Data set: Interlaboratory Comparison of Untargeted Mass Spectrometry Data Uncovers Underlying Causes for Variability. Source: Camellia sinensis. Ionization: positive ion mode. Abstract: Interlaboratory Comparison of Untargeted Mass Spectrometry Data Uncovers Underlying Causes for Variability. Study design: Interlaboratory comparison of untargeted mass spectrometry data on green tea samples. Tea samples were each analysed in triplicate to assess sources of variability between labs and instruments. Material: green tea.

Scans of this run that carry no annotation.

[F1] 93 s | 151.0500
ProductMz,INTENSITY
70.9411,39
72.9376,519
77.0396,73
95.0490,51
105.0334,44
107.0494,78
111.9693,71
113.9642,999
123.0442,669
124.0474,55
125.0615,47
133.0285,399
135.0486,39
136.0382,34

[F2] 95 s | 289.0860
ProductMz,INTENSITY
123.0430,79
139.0393,999
140.0435,88
151.0392,38
163.0404,128
179.0710,47
205.0506,118
206.9967,55
207.9440,42
212.9418,41
214.9453,37
245.0478,125
271.0610,39
273.0767,55

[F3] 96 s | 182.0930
ProductMz,INTENSITY
56.9419,34
95.9730,51
97.9690,999
98.9682,68
100.9323,80
101.9499,37
110.0604,131
113.9643,74
136.0392,77
141.9596,399
142.9586,43
153.0425,474
154.0503,333
155.0539,42

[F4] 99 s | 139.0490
ProductMz,INTENSITY
67.9887,77
80.9740,77
86.0039,158
93.0356,119
96.9608,106
97.9693,156
98.9614,757
98.9841,340
100.9581,274
102.0127,999
107.0024,82
111.0457,317
120.0218,63
121.0272,85

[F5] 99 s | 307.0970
ProductMz,INTENSITY
136.0631,32
139.0395,999
140.0428,103
151.0396,41
163.0396,76
169.0497,45
181.0508,112
207.9461,61
223.0594,42
230.9171,60
289.0738,35

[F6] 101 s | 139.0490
ProductMz,INTENSITY
60.9857,115
68.9978,73
80.9443,129
80.9751,67
86.0040,239
96.9626,67
97.9671,118
98.0061,65
98.9615,999
98.9856,255
100.9563,236
102.0134,835
111.0452,385
121.0286,67

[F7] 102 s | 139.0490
ProductMz,INTENSITY
60.9867,200
79.0188,95
80.9456,101
86.0029,194
93.0314,73
97.9722,86
98.9618,702
98.9852,141
100.9571,303
102.0143,999
111.0469,307
116.0064,123
121.0271,81
121.9714,164

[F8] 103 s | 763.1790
ProductMz,INTENSITY
139.0397,999
153.0192,490
163.0389,640
275.0542,219
277.0709,195
287.0543,182
425.0857,410
426.0904,125
437.0880,349
449.0865,313
455.0946,193
467.0976,359
575.1171,323
593.1319,124

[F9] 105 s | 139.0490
ProductMz,INTENSITY
69.0361,61
76.9974,62
80.9467,83
86.0042,150
97.9671,95
98.9619,851
98.9834,278
100.9571,331
102.0130,999
111.0445,154
112.0448,64
121.0306,86
121.9707,99
124.0491,192

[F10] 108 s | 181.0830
ProductMz,INTENSITY
84.9602,40
97.9697,999
98.9599,43
98.9706,96
100.9335,78
109.0289,82
113.9642,68
124.0509,323
126.0321,139
139.0022,59
141.0560,99
141.9590,363
163.0875,52
167.0331,106

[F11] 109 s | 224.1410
ProductMz,INTENSITY
79.0539,80
93.0707,355
94.0752,36
97.9691,133
101.9509,76
113.9662,31
121.0656,369
138.9693,31
141.9572,72
165.0548,999
166.0571,126
182.9637,37

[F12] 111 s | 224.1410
ProductMz,INTENSITY
79.0551,72
93.0702,284
97.9693,172
101.9506,73
119.0523,31
121.0654,276
122.0689,58
138.9702,31
141.9577,86
165.0549,999
166.0582,52

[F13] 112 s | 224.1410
ProductMz,INTENSITY
58.0643,46
79.0536,72
93.0691,320
97.9685,253
100.9311,35
101.9502,100
119.0502,65
121.0649,378
138.9709,38
141.9589,158
165.0548,999
166.0592,156

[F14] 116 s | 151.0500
ProductMz,INTENSITY
70.9428,62
70.9581,31
72.9372,469
77.0387,48
79.0552,33
95.0506,62
105.0333,40
111.9688,92
113.9646,999
123.0453,612
124.0482,95
125.0612,44
133.0284,322
135.0430,71

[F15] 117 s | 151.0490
ProductMz,INTENSITY
70.9422,56
72.9376,459
111.9673,100
111.9828,32
113.9646,999
123.0445,189
133.0306,68

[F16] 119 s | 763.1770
ProductMz,INTENSITY
139.0396,247
151.0398,190
155.0348,190
179.0348,122
263.0555,166
275.0555,144
277.0700,185
287.0555,545
288.0578,101
305.0659,999
306.0688,171
317.0660,232
425.0868,306
443.0969,331

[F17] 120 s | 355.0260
ProductMz,INTENSITY
123.0455,703
135.0482,128
139.0387,222
153.0191,216
163.0389,999
164.0438,115
205.9646,124
216.0537,236
232.0158,243
244.0032,129
279.0511,550
314.9939,161
315.9926,179
342.9901,111

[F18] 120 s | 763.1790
ProductMz,INTENSITY
127.0401,107
139.0395,276
151.0397,212
155.0339,171
179.0344,127
263.0554,201
275.0560,164
277.0696,164
287.0550,548
305.0657,999
306.0695,174
317.0653,243
425.0865,329
443.0976,380

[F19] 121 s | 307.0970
ProductMz,INTENSITY
139.0399,999
140.0434,90
151.0395,66
163.0396,105
169.0504,40
181.0500,110

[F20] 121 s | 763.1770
ProductMz,INTENSITY
139.0395,367
151.0400,190
155.0343,153
179.0346,190
263.0555,241
275.0551,188
277.0703,168
287.0555,631
305.0659,999
306.0697,154
317.0661,392
425.0871,662
426.0913,170
443.0970,534

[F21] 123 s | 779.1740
ProductMz,INTENSITY
139.0395,690
153.0188,999
289.0712,139
423.0700,163
435.0729,113
555.0910,245
563.1193,197
573.1020,528
574.1069,137
591.1097,431
592.1184,131
609.1242,340
743.1310,155
761.1384,111

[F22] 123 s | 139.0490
ProductMz,INTENSITY
60.9879,80
65.0378,125
80.9460,102
86.0033,170
93.0296,58
93.0359,142
98.9619,786
98.9838,248
100.9579,192
102.0135,999
111.0435,390
112.0475,67
121.0285,167
121.9727,131

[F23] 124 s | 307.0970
ProductMz,INTENSITY
139.0397,999
140.0429,74
151.0394,75
163.0400,105
169.0495,41
181.0503,102
223.0567,39
289.0707,48

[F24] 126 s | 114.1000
ProductMz,INTENSITY
57.9828,178
58.0687,438
59.0729,562
72.9364,782
77.0391,999
89.0343,360
91.9304,120
102.0540,147

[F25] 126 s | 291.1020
ProductMz,INTENSITY
123.0449,440
124.0481,40
139.0400,999
140.0430,83
147.0448,169
151.0397,30
165.0554,212
207.0657,148
249.0758,32

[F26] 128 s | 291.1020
ProductMz,INTENSITY
123.0446,452
124.0480,42
139.0398,999
140.0425,82
147.0447,162
151.0413,30
163.0390,31
165.0551,229
166.0587,30
169.0511,36
207.0656,140
249.0756,34

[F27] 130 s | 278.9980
ProductMz,INTENSITY
131.0036,125
138.0648,118
162.9718,422
185.0661,121
195.0881,355
201.0479,327
201.0966,210
202.0543,165
237.0540,999
237.9525,172
238.0598,189
249.0065,325
255.0668,144
265.0560,179

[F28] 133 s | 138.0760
ProductMz,INTENSITY
69.0452,118
83.0613,302
93.0324,44
94.0292,80
98.9622,233
100.9574,44
109.0413,69
110.0719,999
111.0451,69
111.0558,59
111.0741,85
112.0385,45
122.0247,189
123.0434,220

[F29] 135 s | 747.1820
ProductMz,INTENSITY
123.0445,273
127.0391,355
139.0400,485
151.0398,300
247.0598,277
275.0554,438
287.0545,854
289.0701,999
305.0657,815
317.0644,358
409.0906,358
425.0869,550
427.1017,275
443.0970,533

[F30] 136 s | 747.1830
ProductMz,INTENSITY
123.0448,357
127.0395,409
139.0399,220
179.0345,226
263.0559,242
275.0552,400
287.0555,999
299.0548,220
305.0659,616
317.0654,438
409.0922,254
425.0870,681
443.0978,574
579.1131,253

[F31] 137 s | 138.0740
ProductMz,INTENSITY
68.9997,76
69.0446,239
80.9439,83
83.0602,208
93.0337,189
96.9629,97
98.9622,999
98.9864,290
100.9582,198
110.0720,796
111.0422,209
111.0526,164
121.0284,104
123.0450,235

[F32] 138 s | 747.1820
ProductMz,INTENSITY
123.0444,388
127.0391,362
139.0396,553
153.0188,317
179.0328,301
275.0560,462
287.0556,999
289.0706,615
305.0655,690
317.0668,479
409.0924,457
425.0867,779
427.1015,265
443.0981,696

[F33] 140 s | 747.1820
ProductMz,INTENSITY
127.0400,285
139.0399,493
153.0181,192
247.0600,239
271.0605,170
275.0548,213
287.0548,426
289.0706,999
301.0707,543
305.0634,198
409.0911,401
425.0866,418
427.1007,316
443.0977,201

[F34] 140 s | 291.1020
ProductMz,INTENSITY
123.0449,431
124.0483,36
139.0398,999
140.0430,87
147.0446,161
151.0393,37
165.0551,197
207.0652,137

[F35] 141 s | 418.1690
ProductMz,INTENSITY
139.0392,37
177.0545,39
205.0495,176
250.1075,999
251.1105,162
262.1076,139
274.1066,52
327.0844,96
355.0813,67
400.1386,186
401.1401,48

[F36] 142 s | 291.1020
ProductMz,INTENSITY
123.0449,444
124.0485,36
139.0401,999
139.0750,49
140.0433,77
147.0450,155
165.0556,206
207.0660,142

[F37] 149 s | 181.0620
ProductMz,INTENSITY
56.9436,58
97.9693,999
98.9640,143
100.9332,56
107.0486,50
113.9638,59
135.0450,93
139.0405,150
141.9595,322
155.0494,37
163.0397,283
164.0403,46
165.0197,117
181.0647,157

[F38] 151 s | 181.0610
ProductMz,INTENSITY
95.9741,91
97.9686,999
98.9649,185
100.9327,80
100.9582,79
113.9607,78
135.0416,75
139.0405,115
139.9901,46
141.9588,279
145.0327,52
153.0581,41
157.0674,40
163.0399,293

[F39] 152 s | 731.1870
ProductMz,INTENSITY
123.0448,413
127.0395,516
139.0394,304
163.0400,254
247.0608,488
271.0601,334
275.0555,451
287.0557,333
289.0707,900
301.0704,504
409.0914,999
410.0960,248
427.1024,401
579.1149,230

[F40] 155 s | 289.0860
ProductMz,INTENSITY
123.0441,145
139.0391,999
140.0430,74
147.0444,58
151.0400,32
163.0381,73
165.0550,116
205.0487,51
207.0634,53
208.9777,33
261.0395,30

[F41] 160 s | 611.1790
ProductMz,INTENSITY
139.0402,678
153.0143,415
163.0351,210
179.0319,149
262.1062,184
275.0553,185
289.0729,317
303.0513,999
305.0634,148
407.0768,166
425.0762,193
441.0779,249
443.0899,260
575.1066,406

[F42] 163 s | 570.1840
ProductMz,INTENSITY
205.0496,94
238.1082,36
250.1078,999
251.1111,140
262.1075,495
263.1107,96
400.1387,191
401.1425,44

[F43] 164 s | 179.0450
ProductMz,INTENSITY
95.9738,130
97.9692,999
98.9614,278
98.9817,75
100.9310,125
100.9567,79
113.9653,68
135.0441,74
137.9633,60
139.0002,63
139.9699,61
141.9593,381
163.1128,70
165.0196,108

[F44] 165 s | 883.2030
ProductMz,INTENSITY
153.0190,999
255.0659,203
271.0598,509
273.0760,112
287.0548,146
303.0513,125
331.0445,242
393.0978,457
409.0917,471
410.0949,125
425.0861,128
441.0825,118
563.1196,379
564.1229,131

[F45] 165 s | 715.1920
ProductMz,INTENSITY
107.0489,673
123.0442,490
139.0386,422
231.0676,449
273.0763,999
275.0566,579
285.0754,446
287.0554,599
289.0702,587
301.0687,297
393.0948,786
409.0923,769
411.1064,465
427.1046,334

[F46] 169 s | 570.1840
ProductMz,INTENSITY
139.0396,48
217.0495,77
238.1074,160
250.1080,123
262.1081,999
263.1106,176
327.0869,108
355.0817,268
356.0846,57
400.1400,725
401.1416,178
402.1451,37
418.1512,32

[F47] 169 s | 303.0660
ProductMz,INTENSITY
111.0086,55
133.0294,47
139.0399,85
153.0185,421
153.0535,40
161.0241,57
177.0536,55
179.0344,999
180.0391,78
203.0354,134
269.0434,45
287.0550,190
288.0578,33

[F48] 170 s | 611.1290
ProductMz,INTENSITY
139.0393,590
140.0434,62
153.0193,999
154.0228,107
163.0387,110
262.1088,242
289.0689,231
303.0508,569
304.0543,174
355.0818,94
400.1394,122
433.1152,216
441.0823,153
442.0868,79

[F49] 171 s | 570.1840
ProductMz,INTENSITY
139.0393,55
217.0500,70
238.1077,150
250.1079,116
262.1079,999
263.1111,167
327.0859,97
355.0820,262
356.0844,64
400.1393,625
401.1429,171
402.1458,37

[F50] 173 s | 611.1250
ProductMz,INTENSITY
139.0377,501
153.0196,388
217.0544,312
238.1076,249
262.1117,856
263.1150,262
289.0895,321
303.0513,706
357.9758,305
400.1368,999
401.1451,607
495.9963,418
570.1566,266
596.0950,365

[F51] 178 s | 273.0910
ProductMz,INTENSITY
123.0442,999
124.0479,92
139.0381,95
147.0431,171
149.9428,55
150.9513,88
151.0405,80
163.0754,65
165.9385,82
179.9337,95
189.0560,61
193.9341,64
195.9326,139
255.0660,91

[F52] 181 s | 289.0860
ProductMz,INTENSITY
123.0450,194
125.0231,58
139.0392,999
140.0440,84
151.0394,79
153.0194,177
163.0415,80
165.0548,75
203.0657,53
205.0494,117
206.9373,75
208.9766,47
231.0675,245
271.0567,57

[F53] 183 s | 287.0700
ProductMz,INTENSITY
123.0445,104
139.0399,999
140.0435,60
151.0387,63
153.0197,137
163.0405,202
163.0782,53
179.0723,64
195.0791,54
205.0510,232
206.9387,50
227.1082,142
247.0629,65
255.1032,189

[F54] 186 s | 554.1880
ProductMz,INTENSITY
205.0495,106
250.1077,999
251.1110,144
262.1077,137
273.0760,43
282.0975,40
384.1439,128

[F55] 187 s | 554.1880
ProductMz,INTENSITY
205.0494,103
250.1074,999
251.1108,166
262.1079,175
264.0845,59
273.0764,75
282.0969,59
384.1454,136
385.1456,48
416.1309,35

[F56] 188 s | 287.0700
ProductMz,INTENSITY
123.0458,132
139.0400,999
147.0483,75
151.0397,84
151.0733,114
153.0187,164
163.0387,115
165.0550,92
165.0912,190
205.0472,111
206.9772,65
207.0647,79
227.1059,86
255.1007,78

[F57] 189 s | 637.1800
ProductMz,INTENSITY
137.0599,464
139.0394,636
151.0401,85
153.0169,128
179.0707,999
180.0740,151
191.0336,75
203.0343,60
235.0637,59
285.0783,89
289.0717,391
290.0748,57
317.1018,425
318.1030,65

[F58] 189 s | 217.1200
ProductMz,INTENSITY
83.0496,102
89.0604,42
101.0602,89
111.0448,540
112.0484,34
127.0758,54
129.0548,41
155.0712,999
156.0746,95
173.0819,672
174.0857,70
199.0987,71

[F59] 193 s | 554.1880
ProductMz,INTENSITY
123.0428,39
217.0490,47
250.1070,150
251.1104,34
262.1075,999
263.1110,182
311.0912,35
339.0878,138
340.0913,34
384.1445,296
385.1469,63

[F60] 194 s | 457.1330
ProductMz,INTENSITY
123.0446,999
124.0479,85
139.0398,736
140.0427,66
151.0400,153
167.0345,499
168.0376,50
273.0757,137
291.0869,33

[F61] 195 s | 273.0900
ProductMz,INTENSITY
123.0445,999
124.0484,69
139.0389,246
147.0443,394
149.0576,70
150.9503,83
151.0383,62
153.0185,434
163.0400,87
163.0762,69
165.9361,93
189.0539,80
195.9361,106
255.0654,63

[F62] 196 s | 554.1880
ProductMz,INTENSITY
205.0494,96
250.1075,999
251.1110,165
262.1071,156
384.1435,120
385.1458,34

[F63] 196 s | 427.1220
ProductMz,INTENSITY
107.0499,999
108.0531,84
139.0398,815
140.0433,69
149.0596,72
151.0399,48
153.0189,342
257.0805,105
275.0915,216
276.0954,41

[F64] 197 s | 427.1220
ProductMz,INTENSITY
107.0498,999
108.0525,55
139.0392,836
140.0436,75
149.0601,79
151.0395,63
153.0184,294
257.0804,96
275.0921,200
276.0948,37

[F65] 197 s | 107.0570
ProductMz,INTENSITY
72.9377,689
77.0381,999
79.0727,155
87.0051,808

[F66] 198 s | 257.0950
ProductMz,INTENSITY
107.0500,676
118.9183,65
136.9321,443
149.0278,62
163.0406,117
173.0580,72
176.9609,57
176.9835,104
178.9452,98
179.0588,91
180.0531,145
219.0983,999
220.1038,162
255.0648,195

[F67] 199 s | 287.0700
ProductMz,INTENSITY
111.0070,71
123.0457,75
139.0390,999
140.0414,48
147.0456,47
151.0384,60
153.0177,193
159.0081,53
163.0380,374
179.0647,65
205.0498,169
231.0661,41
271.0386,37
271.0616,60

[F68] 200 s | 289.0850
ProductMz,INTENSITY
123.0444,57
139.0392,999
140.0414,85
151.0408,96
153.0206,113
163.0405,308
164.0408,45
165.0548,53
179.0709,54
205.0500,144
206.9375,49
271.0578,83

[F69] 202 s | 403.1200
ProductMz,INTENSITY
139.0389,78
283.0604,289
313.0673,290
314.0807,96
335.0065,148
337.0712,590
338.0722,100
343.0824,59
349.0702,125
363.0064,60
367.0815,999
368.0844,346
385.0901,239
386.0931,65

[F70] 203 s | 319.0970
ProductMz,INTENSITY
123.0450,153
139.0405,33
147.0444,209
165.0548,226
167.0337,999
168.0375,120
197.0447,44

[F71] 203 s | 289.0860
ProductMz,INTENSITY
111.0073,36
139.0398,999
140.0439,50
151.0382,66
163.0401,194
179.0709,71
205.0496,270
206.0531,43
247.0580,49
271.0650,35

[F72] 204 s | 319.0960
ProductMz,INTENSITY
123.0465,65
139.0387,143
147.0438,370
151.0399,81
153.0193,63
163.0405,46
165.0561,121
167.0342,999
168.0376,59
169.0424,48
197.0461,61
207.0637,38
303.0567,63
319.0923,62

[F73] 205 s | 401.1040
ProductMz,INTENSITY
139.0397,999
140.0428,62
205.0486,103
229.0490,64
233.0469,110
235.0598,645
250.1083,70
257.0433,88
263.0538,879
264.0597,112
313.0646,73
355.0827,205
367.0865,120
383.0832,68

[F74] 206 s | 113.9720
ProductMz,INTENSITY
58.0606,193
58.0666,358
59.0709,482
71.0180,175
72.9373,999
73.9365,96
77.0399,959
81.9926,319
90.0454,114

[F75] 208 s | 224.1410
ProductMz,INTENSITY
58.0649,31
79.0520,79
93.0706,386
97.9699,91
101.9506,87
119.0495,52
121.0652,241
141.9586,52
165.0554,999
166.0593,88

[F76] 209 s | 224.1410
ProductMz,INTENSITY
79.0565,39
91.0559,31
93.0702,282
97.9698,117
101.9508,69
119.0502,39
121.0656,286
137.9647,39
141.9354,33
141.9584,54
165.0553,999
166.0570,64

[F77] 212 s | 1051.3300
ProductMz,INTENSITY
145.0502,98
147.0430,505
165.0546,68
243.0850,82
279.0858,130
287.0525,188
293.0937,84
303.0508,431
304.0569,116
309.0975,999
310.0988,73
441.1399,132
575.1281,93
1010.1108,70

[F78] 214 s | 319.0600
ProductMz,INTENSITY
91.0555,304
137.0598,362
139.0393,359
147.0465,397
151.0381,339
153.0159,576
153.9397,293
167.0321,999
167.0421,749
193.0524,364
257.0789,404
266.0909,584
273.0745,327
275.0559,218

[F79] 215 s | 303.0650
ProductMz,INTENSITY
123.0438,92
139.0408,190
149.0243,36
153.0192,44
183.0423,35
208.9725,31
239.0314,44
247.0571,32
257.0456,119
258.0429,45
285.0393,999
286.0417,117
287.0387,30
287.0588,35

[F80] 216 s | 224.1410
ProductMz,INTENSITY
60.0804,32
79.0535,44
91.0555,48
93.0709,384
97.9684,180
101.9505,101
119.0490,66
121.0653,288
137.9642,33
138.9739,35
141.9585,103
165.0550,999
166.0572,94

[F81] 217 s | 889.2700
ProductMz,INTENSITY
85.0289,47
129.0549,77
147.0448,667
148.0489,78
165.0558,54
279.0876,103
291.0863,116
293.1003,46
303.0500,576
304.0534,98
309.0973,999
310.1002,158
441.1394,112
455.1545,51

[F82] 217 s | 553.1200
ProductMz,INTENSITY
139.0396,274
153.0191,88
205.0484,59
233.0448,490
234.0459,59
257.0454,131
355.0801,46
365.0675,48
383.0766,999
384.0808,276
385.0812,49
401.0876,47
415.0673,115
416.0698,44

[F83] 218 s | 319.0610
ProductMz,INTENSITY
123.0384,216
147.0461,669
151.0354,210
153.0188,376
163.0445,202
167.0315,274
175.0814,273
211.0336,235
227.0220,264
240.0398,205
248.0114,239
250.0708,278
259.0803,999
279.0979,344

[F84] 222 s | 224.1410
ProductMz,INTENSITY
79.0540,96
91.0549,38
93.0700,351
97.9691,165
101.9517,117
121.0649,242
122.0694,30
138.9715,38
141.9604,85
145.9248,31
165.0550,999
166.0572,77

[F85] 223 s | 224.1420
ProductMz,INTENSITY
58.0666,47
79.0547,57
91.0550,47
93.0704,457
97.9692,168
101.9484,77
119.0485,30
121.0661,257
122.0684,48
137.9664,31
141.9357,31
141.9590,84
165.0560,999
166.0584,133

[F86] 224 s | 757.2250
ProductMz,INTENSITY
71.0494,52
85.0290,126
129.0554,154
147.0452,942
147.0677,54
148.0480,112
291.0870,238
292.0885,34
293.1006,40
303.0500,630
304.0533,113
309.0977,999
310.1000,174
455.1523,88

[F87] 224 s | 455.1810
ProductMz,INTENSITY
71.0492,70
85.0315,79
121.1030,56
123.0457,58
139.0396,999
147.0446,337
151.0408,79
153.0199,300
163.0408,60
165.0555,82
205.0509,62
289.0723,465
384.0677,82
455.1759,63

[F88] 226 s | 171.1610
ProductMz,INTENSITY
72.0433,372
83.0864,139
89.0715,999
89.9405,293
90.0740,41
96.9625,130
112.9565,322
113.9649,31
128.9508,81
129.9557,39
130.9665,234

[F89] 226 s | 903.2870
ProductMz,INTENSITY
85.0290,84
133.0574,72
145.0508,88
147.0447,544
163.0652,75
273.0923,84
287.0556,400
288.0548,82
291.0854,129
293.1117,50
309.0976,999
310.0963,162
311.1089,62
455.1622,50

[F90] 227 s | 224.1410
ProductMz,INTENSITY
58.0652,38
79.0550,62
93.0709,382
97.9708,126
100.1152,53
101.9497,137
119.0509,44
121.0653,340
141.9595,58
165.0556,999
166.0600,94
182.9636,33

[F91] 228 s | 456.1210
ProductMz,INTENSITY
139.0394,800
147.0447,999
148.0465,78
151.0388,99
153.0178,123
163.0392,87
287.0556,140
289.0712,120
313.0748,104
325.0027,331
329.0323,76
329.0540,260
385.0245,217
389.0554,107
